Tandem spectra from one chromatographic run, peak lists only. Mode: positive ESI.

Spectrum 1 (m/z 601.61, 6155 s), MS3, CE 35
171.230 999
199.270 429
247.208 374
248.922 452
263.418 734
301.328 702
335.462 720
375.846 428
449.485 503

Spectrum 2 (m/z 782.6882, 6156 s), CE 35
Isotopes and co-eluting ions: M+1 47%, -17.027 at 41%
405.979 530
417.486 999
460.362 644
523.184 446
529.356 621
567.822 434
648.652 693
671.478 805
684.871 586
718.660 470

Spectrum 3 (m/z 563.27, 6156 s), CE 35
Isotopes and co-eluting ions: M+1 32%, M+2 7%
431.446 39
485.397 51
490.378 209
491.414 109
503.397 229
504.396 999
505.356 353
545.414 413
546.403 161
548.458 53

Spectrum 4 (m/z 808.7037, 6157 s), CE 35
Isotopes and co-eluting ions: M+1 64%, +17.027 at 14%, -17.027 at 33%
292.356 998
463.316 289
496.582 469
516.755 289
579.523 721
607.823 356
628.503 999
630.832 293
744.684 532
790.502 280

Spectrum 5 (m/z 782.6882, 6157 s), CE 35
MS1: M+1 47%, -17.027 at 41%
409.467 438
435.320 474
495.268 818
499.766 419
527.610 999
555.376 666
579.564 442
583.638 809
611.338 527
749.479 481

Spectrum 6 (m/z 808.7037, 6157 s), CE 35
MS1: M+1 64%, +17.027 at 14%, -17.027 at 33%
529.670 792
541.077 503
551.173 462
592.803 577
706.719 999
733.511 539
756.985 563
764.653 619
776.641 944
793.138 460

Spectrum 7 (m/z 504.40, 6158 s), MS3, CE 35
431.328 387
432.458 106
444.156 62
445.365 999
446.341 311
459.387 331
460.387 176
488.535 53
489.360 786
490.382 322

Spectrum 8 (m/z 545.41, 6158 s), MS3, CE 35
472.334 83
473.420 142
485.370 219
486.408 147
490.296 259
491.325 999
492.462 263
503.358 299
504.397 81
517.413 103

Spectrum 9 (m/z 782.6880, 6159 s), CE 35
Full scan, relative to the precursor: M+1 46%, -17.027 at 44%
384.273 596
553.670 845
579.274 662
611.528 635
619.882 633
636.623 541
665.867 999
675.333 580
736.864 871
748.615 896

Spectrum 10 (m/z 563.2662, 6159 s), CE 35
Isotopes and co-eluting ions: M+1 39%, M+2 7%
485.328 58
489.372 44
490.381 222
491.361 124
503.419 220
504.383 999
505.343 355
545.383 449
546.385 158
548.421 59

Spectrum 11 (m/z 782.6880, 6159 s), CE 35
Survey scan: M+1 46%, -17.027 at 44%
273.121 228
467.474 545
493.490 999
501.400 347
527.091 391
555.735 374
594.735 649
611.451 531
764.305 358
765.880 294

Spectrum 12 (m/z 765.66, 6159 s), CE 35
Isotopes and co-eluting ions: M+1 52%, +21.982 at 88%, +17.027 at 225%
469.282 147
593.520 146
623.691 147
648.502 465
661.379 150
705.665 163
722.327 999
730.043 159
734.519 103
747.696 119

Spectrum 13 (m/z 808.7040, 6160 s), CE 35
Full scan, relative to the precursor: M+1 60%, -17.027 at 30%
336.195 410
498.404 999
527.636 549
554.358 371
605.111 636
637.600 696
639.821 956
648.560 379
723.177 407
764.616 616

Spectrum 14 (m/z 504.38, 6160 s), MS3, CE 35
430.555 90
431.434 305
432.326 94
445.339 999
446.393 208
459.321 209
460.425 196
488.187 51
489.341 782
490.331 347

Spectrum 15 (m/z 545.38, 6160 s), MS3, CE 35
473.526 83
484.800 84
485.530 194
486.397 153
490.508 304
491.362 999
492.427 390
503.375 491
504.464 159
517.388 166

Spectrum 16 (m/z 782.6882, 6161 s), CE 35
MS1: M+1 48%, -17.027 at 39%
341.735 553
491.738 614
497.389 573
509.599 894
549.312 785
577.701 999
665.387 917
695.069 705
746.535 690
764.259 747

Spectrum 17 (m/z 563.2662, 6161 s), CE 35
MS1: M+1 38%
485.471 53
489.349 50
490.352 173
491.377 128
503.371 261
504.390 999
505.450 357
545.358 471
546.503 153
548.387 84

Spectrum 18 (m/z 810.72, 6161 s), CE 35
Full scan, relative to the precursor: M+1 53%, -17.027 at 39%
479.081 299
481.532 365
529.781 423
539.416 302
591.245 342
639.723 545
747.848 486
760.414 313
792.419 999
793.712 539

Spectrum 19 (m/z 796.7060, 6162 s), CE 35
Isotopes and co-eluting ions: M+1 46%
465.543 388
467.316 999
493.534 346
496.681 313
508.373 306
519.540 275
577.282 440
737.306 264
747.953 437
778.157 328

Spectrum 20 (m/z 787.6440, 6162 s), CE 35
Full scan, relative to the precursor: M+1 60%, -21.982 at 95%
321.357 291
505.430 296
515.545 125
530.561 200
531.533 999
559.591 536
587.349 444
614.750 190
615.655 969
643.733 215

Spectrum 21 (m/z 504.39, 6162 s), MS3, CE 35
431.229 468
432.434 155
443.767 21
445.321 999
446.353 316
459.383 327
460.472 142
476.292 21
489.296 941
490.359 326

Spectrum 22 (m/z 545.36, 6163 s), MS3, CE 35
472.332 70
473.439 162
485.359 168
486.318 137
490.296 271
491.336 999
492.448 217
503.374 351
504.357 144
517.512 92

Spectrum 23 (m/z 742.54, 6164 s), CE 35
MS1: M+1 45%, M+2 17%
601.527 999

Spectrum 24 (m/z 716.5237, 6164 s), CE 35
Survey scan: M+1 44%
575.503 999
699.064 31

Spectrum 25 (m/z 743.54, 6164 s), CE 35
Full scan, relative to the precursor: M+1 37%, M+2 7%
601.792 156
602.617 999

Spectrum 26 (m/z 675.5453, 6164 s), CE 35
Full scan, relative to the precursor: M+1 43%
279.212 59
336.354 112
393.413 70
419.405 164
559.407 214
573.335 58
587.467 159
641.678 57
656.829 101
657.449 999

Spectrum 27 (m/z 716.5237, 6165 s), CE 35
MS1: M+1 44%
575.530 999
576.596 186
699.465 22

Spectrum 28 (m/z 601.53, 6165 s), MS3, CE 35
231.211 134
245.406 221
247.272 271
263.367 430
265.256 999
319.303 682
321.322 206
387.578 174
425.856 175
527.687 405

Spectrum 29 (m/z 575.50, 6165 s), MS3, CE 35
175.140 192
178.909 135
239.089 999
245.179 419
263.260 986
265.274 167
313.379 220
319.310 784
501.548 554
519.567 166

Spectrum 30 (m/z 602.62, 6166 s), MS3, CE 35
196.557 999
207.159 338
314.348 178
423.922 370
535.119 287

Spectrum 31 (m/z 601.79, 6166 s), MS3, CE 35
175.320 244
227.075 385
263.272 313
264.345 284
265.277 999
282.584 216
301.271 185
319.392 242
510.749 314
528.968 483

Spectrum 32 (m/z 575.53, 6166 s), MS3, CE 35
175.222 116
189.130 100
213.162 189
239.149 378
245.312 96
263.223 999
264.954 146
311.398 98
319.414 652
501.580 127

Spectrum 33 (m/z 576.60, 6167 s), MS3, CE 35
175.280 336
189.221 270
239.179 529
245.161 253
263.293 946
297.408 214
319.277 999
363.398 245
501.646 472
502.479 266

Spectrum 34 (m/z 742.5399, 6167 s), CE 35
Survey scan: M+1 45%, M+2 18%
601.607 999

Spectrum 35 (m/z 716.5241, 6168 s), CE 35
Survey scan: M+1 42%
575.513 999
699.292 43

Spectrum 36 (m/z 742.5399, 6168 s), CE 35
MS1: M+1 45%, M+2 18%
429.383 32
461.439 60
575.521 50
579.713 58
602.603 999
627.772 43
636.315 37
655.803 49
700.832 33
725.565 95

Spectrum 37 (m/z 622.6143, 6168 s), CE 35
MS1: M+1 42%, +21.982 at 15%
369.287 46
423.327 74
463.283 59
477.392 80
506.470 46
586.679 51
591.327 46
604.033 245
604.670 999
605.665 71

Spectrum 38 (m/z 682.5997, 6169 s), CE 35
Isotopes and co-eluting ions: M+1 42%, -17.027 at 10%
383.421 999
409.382 193
411.434 221
437.426 388
439.505 152
465.533 288
493.484 377
521.440 339
549.512 564
665.605 155

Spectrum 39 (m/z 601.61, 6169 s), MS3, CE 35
174.882 108
187.093 170
191.161 97
265.277 999
277.207 126
301.766 344
319.376 285
415.640 136
509.712 140
527.660 327

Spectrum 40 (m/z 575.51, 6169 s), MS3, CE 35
239.151 408
245.226 323
263.191 999
265.496 273
297.527 156
313.126 314
319.371 603
361.340 181
501.810 691
519.581 161

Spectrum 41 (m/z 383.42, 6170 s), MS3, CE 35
127.039 445
136.989 269
151.129 117
154.790 105
164.864 101
183.068 437
211.076 999
238.687 120

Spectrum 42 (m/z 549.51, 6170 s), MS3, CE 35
163.035 961
211.137 431
219.341 297
236.053 471
239.073 999
244.942 656
265.310 930
285.551 431
321.371 673
475.714 453

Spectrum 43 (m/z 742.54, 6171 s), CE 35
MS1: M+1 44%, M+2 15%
601.612 999

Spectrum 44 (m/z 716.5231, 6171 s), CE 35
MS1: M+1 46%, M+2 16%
566.661 26
575.513 999
699.243 43

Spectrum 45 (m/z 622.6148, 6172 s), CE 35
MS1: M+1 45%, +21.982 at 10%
477.556 40
479.369 39
506.517 43
535.632 64
573.080 49
586.470 70
591.456 56
603.958 261
604.609 999
605.600 65

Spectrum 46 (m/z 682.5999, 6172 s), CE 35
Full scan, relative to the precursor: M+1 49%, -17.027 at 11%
383.345 999
409.446 142
411.349 141
437.373 420
439.480 197
465.465 272
493.509 465
521.571 404
549.505 572
665.658 212

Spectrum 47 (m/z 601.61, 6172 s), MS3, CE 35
211.384 399
217.157 169
245.151 379
247.335 279
263.191 655
265.283 999
319.480 271
337.425 131
339.488 451
399.707 284

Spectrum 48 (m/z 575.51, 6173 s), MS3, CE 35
215.359 150
235.056 123
239.202 680
245.399 261
263.193 999
265.292 109
313.427 120
319.309 673
501.423 656
519.607 193

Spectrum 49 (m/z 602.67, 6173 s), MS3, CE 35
236.068 491
247.353 270
265.589 303
266.282 280
277.113 303
304.095 334
319.339 325
339.806 999
436.082 181

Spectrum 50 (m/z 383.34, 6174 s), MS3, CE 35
123.077 209
126.977 75
137.008 208
155.013 319
165.131 153
182.938 461
193.086 112
201.085 44
210.986 999
267.441 35

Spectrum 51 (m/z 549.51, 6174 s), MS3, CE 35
191.207 64
210.770 335
237.407 88
239.221 25
265.385 999
285.515 250
303.591 117
321.706 84
414.798 125

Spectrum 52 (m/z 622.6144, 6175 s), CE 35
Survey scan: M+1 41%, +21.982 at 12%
353.371 29
490.388 31
491.252 22
573.530 28
586.537 44
590.559 21
604.440 999
605.412 30

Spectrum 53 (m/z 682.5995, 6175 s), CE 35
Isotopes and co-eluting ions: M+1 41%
383.396 999
409.497 124
411.368 167
437.425 485
439.376 133
465.415 262
493.493 343
521.443 343
549.537 536
665.613 215

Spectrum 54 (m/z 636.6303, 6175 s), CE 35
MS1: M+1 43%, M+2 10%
311.239 32
377.315 29
393.339 36
548.450 30
569.143 31
576.848 72
591.369 41
600.755 87
618.607 999
619.417 50

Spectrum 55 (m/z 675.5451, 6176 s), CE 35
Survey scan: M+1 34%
415.232 216
419.663 234
575.257 296
587.641 330
603.359 192
631.083 498
644.494 226
656.054 234
657.244 999
657.867 282

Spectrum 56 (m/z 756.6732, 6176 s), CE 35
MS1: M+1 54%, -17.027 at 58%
408.365 450
520.425 590
521.531 620
527.459 601
607.674 303
619.612 320
688.042 310
720.699 460
738.772 999
739.890 447

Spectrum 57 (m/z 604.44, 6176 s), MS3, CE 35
236.260 23
250.370 20
264.313 999
282.476 90
340.624 53
574.584 32
586.806 352
587.536 30

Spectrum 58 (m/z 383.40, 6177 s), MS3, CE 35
123.121 213
137.170 103
154.979 114
182.968 770
192.870 79
193.530 103
211.118 999
221.345 100
239.117 343
267.491 99

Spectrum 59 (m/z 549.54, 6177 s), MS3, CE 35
192.959 211
211.018 999
237.285 446
265.304 698
285.188 211
316.743 745
418.700 368

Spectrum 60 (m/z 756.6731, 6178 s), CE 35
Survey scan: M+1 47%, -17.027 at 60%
486.295 999
529.034 540
615.713 933
641.656 521
696.661 500
697.925 534
725.539 444
738.742 356
739.558 515
740.350 515

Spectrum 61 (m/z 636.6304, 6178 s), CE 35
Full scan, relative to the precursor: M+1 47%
271.936 42
288.297 54
332.993 37
343.190 45
381.006 41
450.458 50
531.500 59
605.536 123
618.636 999
619.599 132

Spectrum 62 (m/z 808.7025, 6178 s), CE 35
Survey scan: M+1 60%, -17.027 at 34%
419.313 318
438.768 314
496.490 325
535.645 359
608.338 448
759.287 331
774.000 337
777.414 362
790.668 673
791.632 999

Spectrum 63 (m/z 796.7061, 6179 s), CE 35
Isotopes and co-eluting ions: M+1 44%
465.422 461
467.402 999
468.571 881
508.819 752
509.583 564
547.496 433
565.735 589
575.857 827
737.633 674
764.361 465

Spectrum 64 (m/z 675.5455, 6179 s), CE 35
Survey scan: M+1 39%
253.127 88
336.174 110
342.700 150
475.510 175
511.297 83
528.448 108
538.447 91
587.413 298
639.931 86
657.391 999

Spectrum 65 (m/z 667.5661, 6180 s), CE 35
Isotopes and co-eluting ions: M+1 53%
429.181 70
439.443 486
447.918 31
456.896 235
467.554 999
479.683 30
485.063 338
493.591 35
495.473 154
513.246 39

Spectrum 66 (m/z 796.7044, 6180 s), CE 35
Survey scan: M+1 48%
467.513 999
468.415 157
491.465 332
509.359 261
575.563 449
577.815 202
592.405 444
747.547 235
764.587 239
778.667 257

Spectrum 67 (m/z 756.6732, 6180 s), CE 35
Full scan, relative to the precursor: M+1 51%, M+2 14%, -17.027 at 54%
425.876 955
601.981 546
653.842 999
674.355 685
694.581 494
696.622 517
698.216 495
700.904 909
722.823 854
738.165 653

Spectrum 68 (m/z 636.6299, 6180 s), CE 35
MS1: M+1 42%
421.448 27
445.359 28
463.172 45
518.368 62
590.913 34
592.886 26
600.993 43
605.386 61
618.601 999
619.471 113

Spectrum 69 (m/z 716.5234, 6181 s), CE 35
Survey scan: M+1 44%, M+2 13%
573.651 89
575.508 999
576.626 390
699.328 61

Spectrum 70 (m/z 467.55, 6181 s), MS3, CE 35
154.996 129
204.543 40
215.071 576
232.975 116
253.005 35
257.492 27
295.192 144
313.202 122
369.459 24
451.442 999

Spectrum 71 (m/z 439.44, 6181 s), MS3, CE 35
187.021 418
204.975 89
215.286 72
243.318 101
257.321 46
293.405 56
295.301 246
311.314 49
313.025 114
423.373 999

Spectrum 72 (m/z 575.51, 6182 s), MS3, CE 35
181.263 86
189.154 79
213.394 101
221.029 76
239.310 182
263.045 999
313.508 242
319.211 845
483.915 69
501.412 551

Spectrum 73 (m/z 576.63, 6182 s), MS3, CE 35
175.163 259
184.882 333
187.392 556
203.142 674
215.765 204
239.250 204
263.126 999
302.481 362
319.515 413
381.314 334

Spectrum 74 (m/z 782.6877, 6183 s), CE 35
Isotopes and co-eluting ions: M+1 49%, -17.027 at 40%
579.486 743
591.591 999
633.245 720
634.504 579
653.393 637
679.512 620
680.759 685
748.331 872
764.832 810
778.505 509

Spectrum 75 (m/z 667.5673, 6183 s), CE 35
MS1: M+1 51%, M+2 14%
411.460 114
439.513 666
456.498 36
457.208 142
467.485 999
484.570 47
485.176 253
495.552 123
513.199 56
569.450 48

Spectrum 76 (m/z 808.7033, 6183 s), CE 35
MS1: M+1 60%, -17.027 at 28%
496.564 145
525.743 203
535.496 308
563.721 204
620.507 149
628.458 144
691.382 999
705.682 167
706.539 171
791.214 209

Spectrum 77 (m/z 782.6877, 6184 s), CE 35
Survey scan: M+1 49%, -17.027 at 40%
517.721 803
527.266 753
529.710 647
554.916 701
579.648 725
592.893 984
613.486 977
677.558 847
695.279 803
709.318 999

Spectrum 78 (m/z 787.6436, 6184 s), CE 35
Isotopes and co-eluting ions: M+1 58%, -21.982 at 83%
321.263 163
323.388 151
502.652 138
530.410 210
531.561 999
559.689 473
587.258 404
615.626 663
643.542 194
646.424 165

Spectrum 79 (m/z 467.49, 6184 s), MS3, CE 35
154.840 55
215.163 435
227.234 42
232.864 155
255.899 79
279.068 36
295.312 106
313.134 73
336.488 37
451.529 999

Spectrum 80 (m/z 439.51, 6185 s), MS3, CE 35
126.783 82
141.035 95
187.089 303
205.058 165
211.122 65
295.258 111
312.624 183
313.398 94
355.697 78
423.516 999

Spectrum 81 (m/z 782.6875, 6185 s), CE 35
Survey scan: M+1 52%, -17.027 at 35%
509.489 445
562.519 302
584.415 312
680.383 288
697.813 316
717.903 274
724.545 300
738.802 336
748.622 319
764.571 999

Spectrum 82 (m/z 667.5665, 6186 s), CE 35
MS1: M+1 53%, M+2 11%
411.374 132
429.077 38
439.461 999
457.138 282
485.061 430
495.600 133
507.453 37
513.100 54
569.407 40
648.842 41

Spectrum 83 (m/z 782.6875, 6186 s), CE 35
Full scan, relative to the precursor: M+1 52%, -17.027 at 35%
260.923 502
411.178 476
439.360 477
467.323 746
509.505 448
529.047 734
611.404 999
695.784 528
765.709 861
766.498 559

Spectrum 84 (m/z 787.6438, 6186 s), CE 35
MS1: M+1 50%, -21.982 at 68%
321.361 320
505.513 366
530.791 343
531.520 999
558.933 159
559.545 527
587.526 500
614.665 279
615.610 799
617.675 104

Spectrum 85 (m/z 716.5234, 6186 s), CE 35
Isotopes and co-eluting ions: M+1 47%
573.536 68
575.511 999
576.602 600
699.480 53
700.411 41

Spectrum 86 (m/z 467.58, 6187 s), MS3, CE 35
154.883 108
195.213 42
215.071 771
232.989 138
242.929 47
278.936 47
295.302 283
313.211 150
341.315 52
451.554 999

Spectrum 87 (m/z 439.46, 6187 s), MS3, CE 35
126.967 44
187.125 287
204.990 87
229.145 49
293.479 40
295.216 262
311.217 75
313.248 136
331.039 98
423.499 999

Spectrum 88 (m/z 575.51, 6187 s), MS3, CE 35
163.071 236
192.804 171
239.156 558
244.812 233
263.180 835
297.536 204
318.812 208
319.463 999
357.099 330
401.493 191

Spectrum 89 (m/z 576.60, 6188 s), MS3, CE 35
187.426 218
221.214 252
236.215 163
239.113 599
261.427 185
263.301 797
319.234 999
335.515 341
501.318 361
519.424 184

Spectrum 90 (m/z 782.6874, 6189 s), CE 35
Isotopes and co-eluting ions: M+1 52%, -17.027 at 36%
281.278 442
495.373 375
509.152 665
600.616 464
604.598 399
652.492 758
677.976 639
678.831 622
679.446 425
694.517 999

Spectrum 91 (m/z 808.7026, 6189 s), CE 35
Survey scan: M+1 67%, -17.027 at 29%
463.466 999
481.463 487
496.535 632
552.047 503
628.409 715
691.481 951
720.653 563
748.499 462
790.564 972
791.339 718

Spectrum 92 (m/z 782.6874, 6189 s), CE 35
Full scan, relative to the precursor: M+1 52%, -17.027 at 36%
467.458 756
479.471 462
493.457 999
499.083 546
509.320 590
535.651 427
639.376 477
653.474 519
680.979 524
695.585 416

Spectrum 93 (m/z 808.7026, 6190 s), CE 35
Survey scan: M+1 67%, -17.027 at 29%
319.305 607
467.519 999
481.464 755
505.396 588
575.838 408
578.668 581
583.534 502
761.440 832
779.137 571
792.776 531

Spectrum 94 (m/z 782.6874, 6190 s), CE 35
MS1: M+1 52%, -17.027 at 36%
273.280 603
327.122 294
423.388 285
439.461 367
467.929 450
481.533 440
494.125 999
502.208 647
529.510 370
610.856 360

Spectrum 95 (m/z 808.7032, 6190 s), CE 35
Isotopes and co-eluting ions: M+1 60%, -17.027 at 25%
467.409 861
481.544 702
491.313 825
519.732 753
521.563 999
565.497 671
641.699 688
747.570 987
760.966 584
762.029 593

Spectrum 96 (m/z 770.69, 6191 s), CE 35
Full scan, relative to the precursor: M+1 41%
437.460 222
439.457 532
467.476 999
495.456 161
549.523 191
551.660 297
605.608 216
629.565 160
721.625 434
739.450 247

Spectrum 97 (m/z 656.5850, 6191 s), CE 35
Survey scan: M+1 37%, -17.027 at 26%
355.328 121
383.425 999
411.386 748
439.404 223
467.484 121
494.882 90
523.535 980
637.782 72
638.541 127
639.156 184

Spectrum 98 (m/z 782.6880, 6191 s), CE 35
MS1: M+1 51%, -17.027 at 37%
494.046 420
527.587 443
528.629 914
556.707 999
557.609 959
565.770 533
641.705 486
644.369 564
671.738 595
700.761 489

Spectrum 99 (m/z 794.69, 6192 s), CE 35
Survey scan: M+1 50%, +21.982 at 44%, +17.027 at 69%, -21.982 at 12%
467.517 999
507.443 749
523.564 220
535.563 491
563.666 303
591.630 891
667.414 170
695.501 155
763.438 165
776.179 166

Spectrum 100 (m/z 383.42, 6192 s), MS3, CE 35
109.291 131
154.930 171
182.842 172
210.830 999
238.808 112

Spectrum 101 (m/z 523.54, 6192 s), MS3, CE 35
182.808 332
205.005 521
210.784 694
239.099 999
276.556 811
505.213 869

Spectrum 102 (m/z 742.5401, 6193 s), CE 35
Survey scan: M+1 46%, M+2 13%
601.650 999

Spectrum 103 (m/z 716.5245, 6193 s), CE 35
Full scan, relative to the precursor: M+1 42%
566.546 21
575.598 999
699.309 58

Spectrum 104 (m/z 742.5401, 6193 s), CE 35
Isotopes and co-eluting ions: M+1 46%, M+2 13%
465.331 97
487.467 125
495.398 121
523.348 395
524.585 106
601.682 245
602.695 999
625.544 119
655.947 110
725.643 186

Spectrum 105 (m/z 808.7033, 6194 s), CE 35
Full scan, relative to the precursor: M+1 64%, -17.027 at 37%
467.477 678
481.575 934
505.428 999
523.456 415
581.319 326
635.192 411
683.394 320
694.379 731
791.789 426
792.769 502

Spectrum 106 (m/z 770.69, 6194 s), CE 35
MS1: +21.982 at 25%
437.490 403
465.512 324
467.440 999
493.496 117
495.415 236
549.549 288
605.712 269
629.809 163
721.595 426
739.074 266

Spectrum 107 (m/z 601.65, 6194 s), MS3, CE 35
191.096 154
209.079 227
213.489 181
263.042 379
263.775 252
265.316 999
319.313 237
339.481 354
491.709 90
527.616 787

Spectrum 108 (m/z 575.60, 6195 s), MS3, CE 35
235.227 174
239.076 791
245.384 422
263.278 830
265.447 179
301.409 159
313.373 160
317.307 147
319.386 999
501.688 555

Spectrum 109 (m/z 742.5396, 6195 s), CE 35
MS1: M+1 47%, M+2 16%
495.760 36
523.407 34
601.543 999
644.533 29

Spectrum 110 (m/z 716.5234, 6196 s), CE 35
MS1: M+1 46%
575.516 999
699.244 35

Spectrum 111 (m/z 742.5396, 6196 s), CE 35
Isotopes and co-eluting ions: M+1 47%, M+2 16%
259.031 26
383.416 31
413.181 38
523.557 71
571.850 25
579.789 32
601.473 200
602.628 999
699.663 27
725.617 27

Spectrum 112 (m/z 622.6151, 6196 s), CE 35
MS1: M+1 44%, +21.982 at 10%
285.273 46
380.292 42
437.438 42
479.469 35
535.593 41
567.264 45
573.593 38
576.173 54
591.703 87
604.540 999

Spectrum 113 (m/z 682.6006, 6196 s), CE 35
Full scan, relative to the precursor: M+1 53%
383.300 999
409.471 199
411.417 273
437.499 456
439.484 117
465.439 311
493.561 387
521.596 322
549.594 545
665.572 367

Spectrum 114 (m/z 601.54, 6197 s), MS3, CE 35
177.105 394
217.130 424
227.087 377
247.629 631
263.624 644
265.432 611
319.322 908
321.459 643
421.608 999
527.683 698

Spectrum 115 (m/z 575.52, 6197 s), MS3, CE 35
174.930 142
239.032 472
245.340 290
249.365 138
263.358 999
291.437 194
301.315 168
319.416 602
483.776 144
501.430 164

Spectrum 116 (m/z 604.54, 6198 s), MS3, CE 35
247.193 53
250.191 196
250.837 83
264.405 999
266.444 116
355.352 86
534.627 36
560.646 46
574.435 140
586.644 467

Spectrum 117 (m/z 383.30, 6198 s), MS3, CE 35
108.913 137
127.056 623
136.989 232
155.070 411
183.016 999
192.756 194
211.175 718
234.838 202

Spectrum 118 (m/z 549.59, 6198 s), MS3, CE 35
147.690 501
163.089 230
187.353 379
210.965 306
247.236 309
265.412 420
283.253 173
285.072 999
313.321 309
321.432 513

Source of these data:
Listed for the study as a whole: food metagenome, blank sample
Mass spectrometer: LTQ-FT (Thermo Fisher Scientific)
Run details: food: Cheeses (processed); organism: food metagenome
Project: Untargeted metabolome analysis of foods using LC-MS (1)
